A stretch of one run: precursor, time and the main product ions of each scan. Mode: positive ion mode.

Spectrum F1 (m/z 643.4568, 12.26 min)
moz <- c(643.4563, 331.1896, 387.2147, 425.3026, 271.1349, 391.2545, 453.2126, 207.0957, 175.0379, 641.2543, 137.0556, 389.2069, 641.5622, 237.1136)
intensity <- c(1000, 155, 153, 133, 116, 91, 88, 85, 83, 83, 77, 75, 74, 72)

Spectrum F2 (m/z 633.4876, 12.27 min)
moz <- c(633.4835, 517.4039, 575.4416, 518.4140, 630.4711, 631.4694, 631.4968, 631.3456, 519.4146, 559.4196, 630.3294, 631.2977, 491.3604, 95.0905)
intensity <- c(1000, 798, 406, 276, 210, 185, 185, 171, 101, 88, 87, 80, 66, 65)

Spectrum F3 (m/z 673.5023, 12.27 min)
moz <- c(673.5040, 671.4941, 335.2218, 670.4625, 359.2251, 349.1458, 575.5010, 350.1469, 412.3734, 147.1187, 671.3129, 339.2919, 265.0847, 331.1869)
intensity <- c(1000, 197, 167, 138, 81, 74, 70, 70, 61, 60, 57, 54, 50, 47)

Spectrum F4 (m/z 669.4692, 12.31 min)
moz <- c(669.4686, 345.2415, 331.1849, 387.2256, 667.4413, 243.1817, 667.4838, 119.0854, 667.5613, 120.0894, 349.1407, 409.2230, 313.1441, 391.1791)
intensity <- c(1000, 694, 269, 148, 133, 117, 117, 114, 102, 100, 99, 99, 93, 93)

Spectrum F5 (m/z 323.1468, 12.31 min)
moz <- c(323.1460, 321.1709, 155.0838, 281.0792, 285.1139, 271.0912, 241.0475, 183.0779, 297.1116, 239.0679, 230.8597, 203.2101, 321.1286, 253.0867)
intensity <- c(1000, 272, 271, 259, 233, 194, 151, 123, 121, 116, 108, 101, 101, 99)

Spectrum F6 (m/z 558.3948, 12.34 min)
moz <- c(396.2544, 166.0493, 397.2578, 121.0282, 558.3969, 150.0548, 328.1925, 163.1479, 398.2572, 206.1546, 167.0524)
intensity <- c(1000, 366, 288, 209, 134, 103, 100, 74, 43, 43, 41)

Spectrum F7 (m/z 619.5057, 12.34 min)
moz <- c(619.5086, 617.4916, 616.4850, 616.5844, 617.5780, 617.3915)
intensity <- c(1000, 875, 212, 146, 63, 41)

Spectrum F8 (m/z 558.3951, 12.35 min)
moz <- c(396.2543, 166.0505, 397.2582, 121.0284, 558.3962, 328.1937, 163.1477, 150.0547, 398.2605, 167.0539, 329.1942, 234.1111)
intensity <- c(1000, 326, 318, 173, 109, 92, 78, 64, 45, 42, 41, 41)

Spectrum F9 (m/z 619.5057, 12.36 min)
moz <- c(617.4932, 619.5051, 616.4962, 616.5827, 313.2825, 599.4825, 181.0827, 335.2668, 477.3727, 617.5931, 81.0728, 249.1556, 345.3110)
intensity <- c(1000, 633, 366, 234, 59, 50, 48, 46, 45, 45, 42, 42, 42)

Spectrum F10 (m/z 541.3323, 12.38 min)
moz <- c(381.2074, 281.0800, 541.3314, 382.2109, 353.2148, 295.1543, 282.0807, 257.0830, 163.1496, 325.1484, 269.0812, 326.1612, 283.1409, 175.1467)
intensity <- c(1000, 593, 387, 226, 185, 134, 132, 95, 82, 80, 78, 78, 76, 74)

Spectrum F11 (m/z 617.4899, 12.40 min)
moz <- c(617.4888, 615.4752, 615.5817, 614.4500, 599.4705, 597.4907, 113.0576, 193.0853, 561.3118, 253.1074, 613.5217, 179.0978, 557.4633, 111.0409)
intensity <- c(1000, 635, 629, 77, 72, 51, 39, 38, 37, 36, 35, 35, 34, 33)

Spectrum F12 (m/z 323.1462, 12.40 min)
moz <- c(323.1477, 281.0767, 209.0801, 271.0974, 282.0836, 215.0687, 294.0741, 183.0806, 243.0723, 297.1190, 129.0686, 255.0699, 297.1007, 159.1156)
intensity <- c(1000, 529, 210, 198, 160, 158, 152, 131, 131, 127, 106, 104, 102, 100)

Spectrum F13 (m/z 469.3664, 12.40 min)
moz <- c(469.3676, 467.2609, 467.2248, 97.0696, 467.1888, 238.1097, 353.2082, 239.1474, 416.2059, 195.1015, 467.3188, 162.1372, 291.1197, 243.0991)
intensity <- c(1000, 143, 98, 72, 64, 63, 61, 59, 57, 48, 48, 46, 46, 45)

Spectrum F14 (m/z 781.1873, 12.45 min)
moz <- c(781.1859, 357.0689, 299.0706, 777.3983, 371.0961, 285.0102, 295.2411, 301.0606, 446.1297, 396.2630, 779.5422, 504.1048, 224.0610, 445.1246)
intensity <- c(1000, 58, 46, 39, 35, 34, 32, 31, 31, 27, 27, 27, 25, 25)

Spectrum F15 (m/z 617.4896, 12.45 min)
moz <- c(617.4904, 615.4726, 615.5770, 295.1573, 137.0567, 329.2403, 253.1093, 398.3103, 615.2847, 191.1112, 397.3070, 293.2199, 109.1026, 185.1310)
intensity <- c(1000, 681, 366, 82, 75, 69, 68, 66, 64, 63, 60, 59, 56, 55)

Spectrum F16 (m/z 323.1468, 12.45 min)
moz <- c(323.1465, 281.0803, 241.0505, 321.1381, 321.1642, 261.8936, 299.0815, 215.8885, 213.0500, 229.0496, 282.0781, 285.1143, 239.0712, 292.0482)
intensity <- c(1000, 313, 192, 186, 151, 115, 110, 107, 98, 90, 78, 76, 75, 70)

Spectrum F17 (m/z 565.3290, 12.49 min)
moz <- c(565.3300, 563.3055, 282.2789, 229.0859, 205.0515, 439.2360, 283.2673, 109.0997, 182.1954, 403.1811, 563.4244, 116.0722, 336.1218, 270.8534)
intensity <- c(1000, 20, 19, 17, 13, 12, 11, 11, 11, 11, 10, 10, 9, 8)

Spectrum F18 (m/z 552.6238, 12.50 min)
moz <- c(534.6099, 262.3126, 535.6136, 516.5951, 263.3159, 280.3275, 517.5989, 250.3099, 504.5926, 536.6174, 272.3217, 245.2816, 505.5952)
intensity <- c(1000, 981, 425, 374, 210, 147, 142, 124, 93, 82, 67, 46, 46)

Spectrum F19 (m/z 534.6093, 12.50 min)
moz <- c(262.3129, 534.6100, 516.5953, 263.3157, 280.3279, 517.5984, 504.5920, 250.3115, 233.2757, 119.1118)
intensity <- c(1000, 529, 282, 154, 115, 106, 96, 91, 67, 47)

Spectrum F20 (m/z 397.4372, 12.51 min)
moz <- c(121.0918, 397.4366, 135.1113, 125.1618, 95.1083, 122.0939, 147.1135, 111.1435, 179.2185, 151.1839, 109.1266, 97.1229, 395.2676, 81.0881)
intensity <- c(1000, 266, 125, 101, 100, 95, 94, 76, 76, 75, 73, 68, 68, 67)

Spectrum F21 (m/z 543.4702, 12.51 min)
moz <- c(381.2934, 543.4703, 382.2960, 250.3096, 325.2161, 540.6761, 522.6026, 251.3130, 283.1549)
intensity <- c(1000, 615, 107, 106, 93, 75, 51, 49, 47)

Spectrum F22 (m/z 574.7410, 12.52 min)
moz <- c(574.7420, 345.4017, 349.3014, 572.7856, 123.0984, 81.0680, 412.4380, 346.4002, 255.2328, 125.1120, 554.7563, 259.2186, 555.6485, 572.5536)
intensity <- c(1000, 119, 64, 52, 52, 45, 33, 31, 30, 28, 23, 22, 21, 20)

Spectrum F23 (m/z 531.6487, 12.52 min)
moz <- c(105.0479, 531.6527, 345.3702, 516.7120, 273.3109, 529.6985, 291.3327, 123.0680, 346.3720, 529.5070, 107.0448, 107.0649, 77.0398, 123.0996)
intensity <- c(1000, 768, 406, 313, 210, 178, 168, 154, 99, 98, 77, 76, 66, 64)

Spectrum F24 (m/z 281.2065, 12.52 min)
moz <- c(281.2052, 173.1087, 168.1322, 199.9609, 81.1061, 111.0976, 142.1347, 279.1611, 95.1254, 133.1416, 142.1893, 210.9821, 114.1128, 193.1342)
intensity <- c(1000, 119, 108, 108, 105, 102, 97, 97, 94, 94, 91, 91, 88, 88)

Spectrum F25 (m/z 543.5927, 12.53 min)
moz <- c(381.3868, 543.5913, 382.3864, 229.1901, 541.5195, 541.5626, 540.7726, 525.6572, 283.2451, 522.7274, 285.2586, 235.2360, 269.2054, 115.1303)
intensity <- c(1000, 788, 565, 327, 310, 296, 273, 263, 259, 256, 229, 222, 199, 178)

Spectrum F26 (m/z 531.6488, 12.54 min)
moz <- c(105.0477, 531.6489, 345.3657, 123.0669, 273.3138, 291.3302, 346.3779, 77.0414, 107.0448, 529.6951, 292.3347, 274.3179, 529.4950)
intensity <- c(1000, 790, 305, 277, 253, 163, 77, 69, 68, 58, 58, 56, 40)

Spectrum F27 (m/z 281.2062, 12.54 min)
moz <- c(281.2096, 279.2460, 263.2706, 279.3492, 232.0055, 116.1583, 151.1810, 81.1049, 221.1790, 260.0227, 198.0275, 223.1937, 135.1764, 277.0336)
intensity <- c(1000, 784, 557, 412, 402, 381, 361, 351, 351, 351, 340, 340, 268, 227)

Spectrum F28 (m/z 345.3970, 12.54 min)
moz <- c(81.0673, 243.2836, 345.3952, 125.1137, 147.1826, 95.1300, 133.1607, 183.1871, 253.2132, 135.1753, 107.1352, 343.3288, 121.1562, 169.0538)
intensity <- c(1000, 987, 669, 473, 414, 268, 260, 188, 184, 180, 172, 172, 151, 151)

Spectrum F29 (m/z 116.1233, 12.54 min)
moz <- c(116.1234, 92.9905, 94.0004, 83.9671)
intensity <- c(1000, 36, 25, 19)

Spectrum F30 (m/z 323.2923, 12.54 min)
moz <- c(323.2912, 281.2059, 299.2195, 213.1478, 321.3041, 211.1712, 241.1582, 183.1703, 239.1790, 282.2154, 243.9941, 244.9625, 206.2009, 255.1844)
intensity <- c(1000, 323, 204, 190, 172, 170, 143, 141, 133, 115, 94, 94, 79, 77)

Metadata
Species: Citrus sinensis
Acquired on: maXis 4G
Preparation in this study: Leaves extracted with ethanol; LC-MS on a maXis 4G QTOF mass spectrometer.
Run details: extract: ethanol; material: leaf; method: maXis 4G LC-MS
Title: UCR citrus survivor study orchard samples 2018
